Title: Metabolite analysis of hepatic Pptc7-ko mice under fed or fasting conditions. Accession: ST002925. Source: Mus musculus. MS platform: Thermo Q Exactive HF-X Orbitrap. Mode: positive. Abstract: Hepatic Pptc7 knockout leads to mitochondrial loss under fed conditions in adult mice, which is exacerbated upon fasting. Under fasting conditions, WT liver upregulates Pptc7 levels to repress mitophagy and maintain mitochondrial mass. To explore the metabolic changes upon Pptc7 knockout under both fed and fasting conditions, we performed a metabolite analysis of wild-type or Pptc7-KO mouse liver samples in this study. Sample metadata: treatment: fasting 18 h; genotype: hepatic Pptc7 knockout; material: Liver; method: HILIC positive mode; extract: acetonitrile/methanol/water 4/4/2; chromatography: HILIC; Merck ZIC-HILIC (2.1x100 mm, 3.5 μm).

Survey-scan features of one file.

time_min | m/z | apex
0.64 | 806.567 | 8.4e5
0.64 | 859.528 | 5.5e5
0.64 | 815.536 | 5.5e5
0.64 | 499.446 | 4.1e5
0.64 | 790.467 | 3.6e5
0.64 | 830.495 | 3.5e5
0.64 | 834.598 | 3.5e5
0.64 | 771.563 | 3.2e5
0.64 | 206.077 | 3.1e5
0.65 | 381.217 | 8.2e5
0.65 | 294.022 | 6.8e5
0.65 | 646.370 | 5.3e5
0.65 | 123.030 | 4.7e5
0.65 | 194.009 | 3.8e5
0.65 | 319.199 | 2.9e5
0.65 | 530.308 | 2.9e5
0.65 | 233.064 | 2.9e5
0.66 | 202.969 | 7.6e5
0.66 | 589.326 | 5.8e5
0.66 | 480.244 | 4.1e5
0.67 | 164.074 | 1.5e6
0.67 | 120.966 | 1.2e6
0.67 | 199.990 | 1.2e6
0.67 | 256.263 | 9.9e5
0.67 | 449.348 | 3.6e5
0.67 | 316.284 | 3.0e5
0.68 | 421.316 | 2.0e6
0.68 | 119.060 | 1.6e6
0.68 | 158.964 | 8.5e5
0.68 | 638.346 | 3.6e5
0.69 | 653.321 | 6.6e5
0.69 | 174.938 | 6.4e5
0.69 | 117.066 | 5.6e5
0.70 | 122.722 | 1.0e6
0.71 | 446.253 | 1.8e6
0.71 | 708.510 | 1.6e6
0.71 | 407.301 | 9.6e5
0.71 | 79.022 | 8.6e5
0.71 | 712.300 | 8.5e5
0.71 | 528.269 | 5.6e5
0.71 | 237.123 | 4.1e5
0.72 | 113.071 | 1.3e6
0.72 | 98.072 | 9.1e5
0.72 | 89.071 | 3.0e5
0.72 | 166.097 | 3.0e5
0.72 | 125.090 | 2.8e5
0.74 | 123.144 | 3.5e6
0.74 | 599.389 | 1.5e6
0.74 | 122.969 | 1.2e6
0.74 | 498.307 | 7.7e5
0.74 | 468.388 | 2.9e5
0.75 | 86.097 | 1.7e6
0.75 | 299.100 | 1.1e6
0.75 | 447.256 | 5.2e5
0.75 | 90.092 | 5.1e5
0.75 | 960.540 | 4.0e5
0.75 | 791.455 | 4.0e5
0.75 | 300.700 | 3.9e5
0.75 | 496.420 | 2.9e5
0.75 | 718.531 | 2.8e5
0.76 | 79.990 | 2.3e6
0.76 | 184.060 | 2.9e5
0.77 | 119.060 | 1.4e6
0.77 | 270.217 | 6.7e5
0.77 | 259.201 | 4.5e5
0.78 | 324.225 | 1.9e6
0.78 | 367.331 | 1.7e6
0.78 | 132.102 | 1.1e6
0.78 | 247.115 | 9.2e5
0.78 | 457.180 | 8.6e5
0.78 | 294.022 | 7.1e5
0.78 | 272.040 | 4.8e5
0.78 | 489.318 | 4.2e5
0.78 | 695.498 | 3.1e5
0.78 | 453.368 | 3.1e5
0.79 | 475.349 | 4.8e5
0.79 | 72.081 | 3.1e5
0.79 | 79.022 | 1.9e6
0.79 | 81.045 | 1.5e6
0.79 | 98.072 | 1.3e6
0.79 | 113.071 | 1.0e6
0.79 | 136.940 | 9.9e5
0.79 | 202.086 | 5.7e5
0.80 | 219.113 | 8.9e5
0.80 | 163.086 | 5.2e5
0.80 | 808.480 | 2.8e5
0.81 | 294.203 | 9.3e5
0.81 | 722.508 | 6.2e5
0.81 | 460.377 | 3.2e5
0.82 | 272.221 | 1.1e6
0.82 | 253.121 | 8.7e5
0.82 | 123.127 | 6.5e5
0.82 | 726.461 | 6.4e5
0.82 | 659.389 | 4.2e5
0.83 | 620.437 | 6.4e5
0.83 | 443.383 | 3.4e5
0.84 | 214.180 | 3.3e6
0.84 | 196.097 | 2.9e6
0.84 | 254.211 | 1.2e6
0.84 | 232.190 | 1.1e6
